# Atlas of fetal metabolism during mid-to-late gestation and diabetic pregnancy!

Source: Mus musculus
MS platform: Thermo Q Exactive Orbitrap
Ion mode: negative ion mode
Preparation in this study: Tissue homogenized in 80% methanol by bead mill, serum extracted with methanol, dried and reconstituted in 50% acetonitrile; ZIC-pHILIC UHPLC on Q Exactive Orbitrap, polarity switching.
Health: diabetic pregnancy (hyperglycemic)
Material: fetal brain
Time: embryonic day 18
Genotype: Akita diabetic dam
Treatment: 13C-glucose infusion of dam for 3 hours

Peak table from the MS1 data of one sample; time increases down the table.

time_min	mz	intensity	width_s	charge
3.33	160.948	1.3e4	80	-
3.38	90.017	1.6e5	35	-
3.38	281.097	1.4e5	45	-
3.38	212.001	9.3e4	19	-
3.38	392.066	7.6e4	32	1
3.38	88.010	7.1e4	35	-
3.38	188.055	6.1e4	86	-
3.38	262.066	5.9e4	35	-
3.38	322.075	5.6e4	48	-
3.38	132.011	4.7e4	35	-
3.38	266.088	4.3e4	38	-
3.38	218.066	3.8e4	48	-
3.38	183.026	3.4e4	38	-
3.38	218.111	3.2e4	35	-
3.38	256.058	2.2e4	38	-
3.38	298.912	2.0e4	80	-
3.38	200.001	1.6e4	71	-
3.38	195.032	1.3e4	22	-
3.38	244.129	1.2e4	39	-
3.38	242.175	1.0e4	26	-
3.43	429.189	8.4e4	45	1
3.43	184.966	5.5e4	131	-
3.43	180.040	4.2e4	45	-
3.43	218.113	3.7e4	39	-
3.43	400.052	3.5e4	48	-
3.43	257.076	2.9e4	32	-
3.43	485.197	2.2e4	19	-
3.43	207.086	2.2e4	35	-
3.43	106.039	1.9e4	48	-
3.43	236.003	1.3e4	42	-
3.43	197.956	1.2e4	48	-
3.43	173.091	9.9e3	22	-
3.49	73.028	1.2e5	91	-
3.49	180.032	1.2e5	45	-
3.49	258.919	2.7e4	154	-
3.49	218.140	2.6e4	39	-
3.49	243.079	2.5e4	39	-
3.49	221.029	2.1e4	39	-
3.49	225.086	1.5e4	67	-
3.49	165.054	1.3e4	29	-
3.49	200.091	1.2e4	54	-
3.49	173.956	1.1e4	32	-
3.54	88.039	6.3e4	64	-
3.54	394.090	3.1e4	19	-
3.54	133.059	2.8e4	39	-
3.54	430.094	1.7e4	16	-
3.54	409.181	1.1e4	16	-
3.60	110.974	6.1e4	19	-
3.60	167.015	3.6e4	16	-
3.60	120.995	1.8e4	29	-
3.60	199.132	9.8e3	29	-
3.65	379.013	8.2e4	32	-
3.65	408.113	5.2e4	29	-
3.65	190.005	3.4e4	59	-
3.65	256.092	3.0e4	35	-
3.65	407.108	2.7e4	23	-
3.65	250.977	1.6e4	59	-
3.65	106.979	1.2e4	16	-
3.65	128.070	1.0e4	23	-
3.65	181.035	1.0e4	23	-
3.71	187.998	1.5e5	36	-
3.71	190.016	1.0e5	39	-
3.71	298.104	7.1e4	42	-
3.71	181.025	5.1e4	45	-
3.71	355.023	5.0e4	23	-
3.71	166.024	4.8e4	39	-
3.71	400.090	4.7e4	72	-
3.71	210.984	4.6e4	75	-
3.71	355.059	2.7e4	39	-
3.71	112.039	2.5e4	135	-
3.71	378.009	2.4e4	29	-
3.71	371.032	2.0e4	42	-
3.71	166.026	2.0e4	29	-
3.71	333.042	1.9e4	13	-
3.71	489.100	1.5e4	13	-
3.71	193.027	1.4e4	26	-
3.71	443.955	1.3e4	16	-
3.71	699.670	1.2e4	19	-
3.71	185.055	1.2e4	45	-
3.76	216.086	1.2e5	45	1
3.76	377.104	1.2e5	32	1
3.76	193.080	8.8e4	45	-
3.76	144.065	3.7e4	55	-
3.76	227.991	3.7e4	36	-
3.76	185.012	3.4e4	42	-
3.76	170.019	3.0e4	32	-
3.76	100.002	2.6e4	39	-
3.76	340.032	2.4e4	36	-
3.76	169.060	2.4e4	58	-
3.76	276.930	2.4e4	147	-
3.76	306.025	2.1e4	23	-
3.76	105.045	2.1e4	33	-
3.76	174.054	2.0e4	23	-
3.76	249.999	2.0e4	32	-
3.76	179.010	1.9e4	29	-
3.76	175.060	1.8e4	77	-
3.76	161.080	1.7e4	39	-
3.76	203.102	1.7e4	32	-
3.76	163.059	1.5e4	67	-
3.76	383.111	1.4e4	16	-
3.76	180.070	1.4e4	20	-
3.76	417.958	1.3e4	16	-
3.81	147.064	3.5e4	55	-
3.81	203.031	2.6e4	32	-
3.81	199.037	2.6e4	26	-
3.81	327.083	2.5e4	39	-
3.81	251.077	2.4e4	39	-
3.81	400.159	2.1e4	13	-
3.81	392.136	2.1e4	33	-
3.81	122.023	1.9e4	242	-
3.81	326.123	1.5e4	29	-
3.81	461.965	1.2e4	16	-
3.81	204.032	1.2e4	16	-
3.81	250.994	1.1e4	13	-
3.87	182.955	7.0e4	122	-
3.87	166.039	5.6e4	26	-
3.87	269.102	5.3e4	49	-
3.87	142.049	3.8e4	194	-
3.87	74.023	3.2e4	36	-
3.87	202.071	2.6e4	87	-
3.87	192.077	2.6e4	45	-
3.87	292.139	2.5e4	45	-
3.87	379.170	2.3e4	26	-
3.87	165.987	1.9e4	20	-
3.87	298.159	1.4e4	20	-
3.87	198.023	1.3e4	23	-
3.87	215.127	1.2e4	39	-
3.92	89.031	1.6e5	13	-
3.92	339.981	9.1e4	36	-
3.92	191.074	4.8e4	42	-
3.92	163.038	2.7e4	32	-
3.92	164.093	2.6e4	23	-
3.92	328.105	1.9e4	62	-
3.92	289.139	1.7e4	26	-
3.92	166.001	1.6e4	16	-
3.97	178.016	1.3e5	32	-
3.97	183.041	1.1e5	39	-
3.97	79.955	9.1e4	46	-
3.97	147.043	7.1e4	23	-
3.97	338.035	4.7e4	26	-
3.97	92.037	3.9e4	29	-
3.97	250.074	3.9e4	39	-
3.97	150.021	3.0e4	36	-
3.97	301.139	2.8e4	52	-
3.97	411.107	2.1e4	36	-
3.97	422.072	2.0e4	42	-
3.97	118.021	1.7e4	94	-
3.97	229.070	1.6e4	112	-
3.97	124.006	1.5e4	26	-
3.97	180.065	1.3e4	93	-
4.03	188.043	1.5e5	26	-
4.03	189.047	1.4e5	26	-
4.03	92.043	1.1e5	13	-
4.03	92.009	9.4e4	30	-
4.03	189.054	9.3e4	23	-
4.03	90.017	8.4e4	26	-
4.03	164.056	6.9e4	36	-
4.03	221.010	6.6e4	20	-
4.03	224.021	5.9e4	19	-
4.03	90.003	4.1e4	26	-
4.03	167.052	3.1e4	274	-
4.03	166.956	3.0e4	141	-
4.03	192.065	2.5e4	29	-
4.03	164.047	2.2e4	16	-
4.03	375.157	1.4e4	19	-
4.03	88.047	1.3e4	32	-
4.03	234.097	1.1e4	20	-
4.03	138.999	1.1e4	36	-
4.08	89.028	1.8e5	19	-
4.08	89.018	1.7e5	19	-
4.08	186.044	1.1e5	26	-
4.08	89.017	9.9e4	16	-
4.08	412.102	9.1e4	23	-
4.08	193.060	8.7e4	20	-
4.08	408.139	6.6e4	23	-
4.08	377.140	5.5e4	173	-
4.08	106.942	4.3e4	26	-
4.08	93.033	3.9e4	184	-
4.08	188.050	2.9e4	23	-
4.08	164.034	2.5e4	33	-
4.08	197.030	2.3e4	29	-
4.08	115.019	2.2e4	23	-
4.08	240.142	2.1e4	258	-
4.08	86.023	1.8e4	264	-
4.08	215.055	1.5e4	26	-
4.14	91.039	1.8e5	20	-
4.14	92.056	1.2e5	23	-
4.14	296.098	1.2e5	36	-
4.14	328.043	9.3e4	36	-
4.14	350.107	7.5e4	39	-
4.14	92.037	6.0e4	26	-
4.14	90.035	5.8e4	26	-
4.14	90.049	5.0e4	23	-
4.14	288.984	4.9e4	33	-
4.14	410.155	4.6e4	23	-
4.14	112.959	4.4e4	319	-
4.14	91.053	3.6e4	16	-
4.14	91.006	3.4e4	26	-
4.14	355.096	3.2e4	144	-
4.14	278.069	3.0e4	52	-
4.14	270.974	2.7e4	26	-
4.14	456.163	2.2e4	20	-
4.14	425.118	1.9e4	16	-
4.14	138.940	1.9e4	154	-
4.14	182.976	1.7e4	147	-
4.14	262.143	1.6e4	154	-
4.14	193.106	1.5e4	96	-
4.14	360.069	1.4e4	33	-
4.14	454.147	1.4e4	16	-
4.19	92.042	1.4e5	23	-
4.19	223.038	1.1e5	30	-
4.19	89.027	1.0e5	30	-
4.19	243.061	9.8e4	30	1
4.19	89.015	9.3e4	29	-
4.19	217.034	7.7e4	30	-
4.19	267.058	4.3e4	20	-
4.19	435.087	3.4e4	33	-
4.19	433.071	3.2e4	26	-
4.19	103.918	3.0e4	156	-
4.19	404.129	2.9e4	23	-
4.19	413.165	2.8e4	23	-
4.19	233.082	2.6e4	13	-
4.19	320.090	2.4e4	30	-
4.19	148.060	2.3e4	59	-
4.19	265.043	2.2e4	23	-
4.19	94.991	1.9e4	119	-
4.19	80.010	1.8e4	224	-
4.19	406.145	1.8e4	20	-
4.19	165.021	1.2e4	13	-
4.25	89.011	1.1e5	20	-
4.25	89.029	9.9e4	26	-
4.25	174.039	6.8e4	30	-
4.25	182.937	4.7e4	23	-
4.25	239.038	4.4e4	20	-
4.25	210.079	3.0e4	274	-
4.25	603.779	2.5e4	62	2
4.25	173.956	1.2e4	23	-
4.30	94.048	1.1e5	30	-
4.30	184.966	5.3e4	143	-
4.30	92.045	5.1e4	23	-
4.30	174.075	4.7e4	46	-
4.30	93.045	3.9e4	26	-
4.30	183.030	3.7e4	13	-
4.30	110.034	3.3e4	49	-
4.30	279.037	2.9e4	23	-
4.30	90.049	2.9e4	13	-
4.30	219.040	2.5e4	23	-
4.30	149.054	2.4e4	26	-
4.30	415.181	2.3e4	16	-
4.30	266.009	1.7e4	164	-
4.30	481.191	1.6e4	20	-
4.30	220.935	1.5e4	26	-
4.30	155.044	1.5e4	36	-
4.30	336.896	1.4e4	23	-
4.30	96.983	1.3e4	71	-
4.30	297.242	1.3e4	48	-
4.36	89.033	9.7e4	23	-
4.36	99.007	4.5e4	56	-
4.36	215.046	3.4e4	144	-
4.36	157.011	3.4e4	26	-
4.36	343.061	2.3e4	68	-
4.36	265.118	1.8e4	26	-
4.36	230.113	1.7e4	23	-
4.36	132.866	1.7e4	49	-
4.36	260.128	1.7e4	176	-
4.36	221.117	1.4e4	29	-
4.41	396.069	1.0e5	20	-
4.41	226.082	9.2e4	29	-
4.41	398.085	8.1e4	20	-
4.41	182.954	6.5e4	52	-
4.41	79.955	5.5e4	102	-
4.41	298.022	5.4e4	26	-
4.41	363.088	3.7e4	26	-
4.41	130.080	3.1e4	16	-
4.41	235.081	2.7e4	55	-
4.41	151.979	2.6e4	23	-
4.41	346.117	1.9e4	26	-
4.41	159.076	1.9e4	29	-
4.41	168.057	1.9e4	264	-
4.41	235.038	1.9e4	13	-
4.41	166.046	1.8e4	20	-
4.41	236.058	1.5e4	23	-
4.41	144.044	1.3e4	19	-
4.47	207.076	1.4e5	26	-
4.47	169.016	1.3e5	29	-
4.47	173.982	4.8e4	26	-
4.47	197.020	3.7e4	36	-
4.47	242.102	3.2e4	153	-
4.47	342.012	3.2e4	19	-
4.47	325.965	3.0e4	19	-
4.47	372.103	2.9e4	16	-
4.47	196.071	2.7e4	33	-
4.47	149.044	2.6e4	16	-
4.47	166.060	2.3e4	45	-
4.47	153.000	2.2e4	23	-
4.47	169.121	1.7e4	133	-
4.47	173.117	1.1e4	61	-
4.52	306.056	1.5e5	19	1
4.52	308.072	1.3e5	16	-
4.52	218.085	1.2e5	33	-
4.52	219.088	1.2e5	33	-
4.52	130.101	4.2e4	36	-
4.52	205.089	3.1e4	33	-
4.52	231.097	2.8e4	43	-
4.52	130.125	2.5e4	35	-
4.52	130.089	2.5e4	45	-
4.52	142.085	2.4e4	68	-
4.52	131.083	2.2e4	38	-
4.52	374.119	2.0e4	19	-
4.52	256.092	1.3e4	38	-
4.57	322.112	2.0e5	33	1
4.57	220.091	1.9e5	33	1
4.57	146.964	1.7e5	16	-
4.57	131.044	1.1e5	32	-
4.57	235.952	6.4e4	26	-
4.57	411.125	6.2e4	36	-
4.57	273.075	6.0e4	19	-
4.57	267.082	5.7e4	20	-
4.57	280.077	3.5e4	16	-
4.57	241.107	3.4e4	42	-
4.57	236.978	3.3e4	13	-
4.57	150.015	3.2e4	32	-
4.57	444.196	2.5e4	29	-
4.57	339.121	2.5e4	22	-
4.57	213.011	2.3e4	19	-
4.57	300.118	2.2e4	16	-
4.57	447.207	1.9e4	26	-
4.57	251.030	1.9e4	19	-
4.57	190.143	1.3e4	29	-
4.57	112.998	1.3e4	22	-
4.63	236.003	1.2e5	32	-
4.63	281.097	8.0e4	19	-
4.63	158.117	7.0e4	32	-
4.63	144.974	5.7e4	281	-
4.63	270.100	5.4e4	32	-
4.63	348.089	4.7e4	29	-
4.63	132.047	4.2e4	29	-
4.63	182.048	3.4e4	26	-
4.63	160.123	2.2e4	22	-
4.63	253.030	2.0e4	26	-
4.63	128.038	1.4e4	16	-
4.68	160.096	1.0e5	32	-
4.68	202.107	7.3e4	35	-
4.68	264.107	5.5e4	32	1
4.68	176.055	3.9e4	32	-
4.68	250.067	3.5e4	19	-
4.68	301.999	3.0e4	32	-
4.68	182.973	2.8e4	295	-
4.68	204.114	2.5e4	32	-
4.68	201.111	2.1e4	36	-
4.68	200.102	1.6e4	23	-
4.68	159.120	1.5e4	22	-
4.68	128.017	1.3e4	13	-
4.74	148.050	1.3e5	13	-
4.74	280.084	8.1e4	35	-
4.74	156.011	7.3e4	29	-
4.74	130.081	4.2e4	38	-
4.74	130.081	3.8e4	22	-
4.74	386.118	3.1e4	32	-
4.74	112.022	2.9e4	65	-
4.74	310.095	2.6e4	32	-
4.74	308.079	2.4e4	32	-
4.74	266.114	2.1e4	26	-
4.74	184.096	1.9e4	29	-
4.74	130.094	1.8e4	35	-
4.74	316.115	1.8e4	47	-
4.74	142.994	1.8e4	38	-
4.74	220.117	1.3e4	22	-
4.74	286.089	1.3e4	16	-
4.79	195.043	1.5e5	25	1
4.79	253.048	1.3e5	29	-
4.79	127.049	4.2e4	26	-
4.79	157.015	4.0e4	26	-
4.79	233.020	3.2e4	16	-
4.79	189.086	2.9e4	29	-
4.79	158.018	2.4e4	23	-
4.79	359.130	2.3e4	13	-
4.79	148.036	2.2e4	19	-
4.79	388.134	2.2e4	23	-
4.79	390.132	1.8e4	32	-
4.79	185.091	1.7e4	58	-
4.79	215.102	1.5e4	19	-
4.79	160.948	1.5e4	49	-
4.79	255.055	1.4e4	16	-
4.79	350.096	1.4e4	26	-
4.79	288.056	1.2e4	55	-
4.84	126.018	1.4e5	25	-
4.84	322.007	9.9e4	19	-
4.84	188.035	7.7e4	19	-
4.84	319.075	5.1e4	16	-
4.84	198.053	4.9e4	22	-
4.84	100.039	3.5e4	35	-
4.84	337.086	3.5e4	19	-
4.84	244.030	3.1e4	16	-
4.84	231.022	3.0e4	19	-
4.84	232.024	2.9e4	19	-
4.84	283.132	2.9e4	22	-
4.84	317.077	2.5e4	29	-
4.84	146.091	2.5e4	16	-
4.84	296.072	2.2e4	19	-
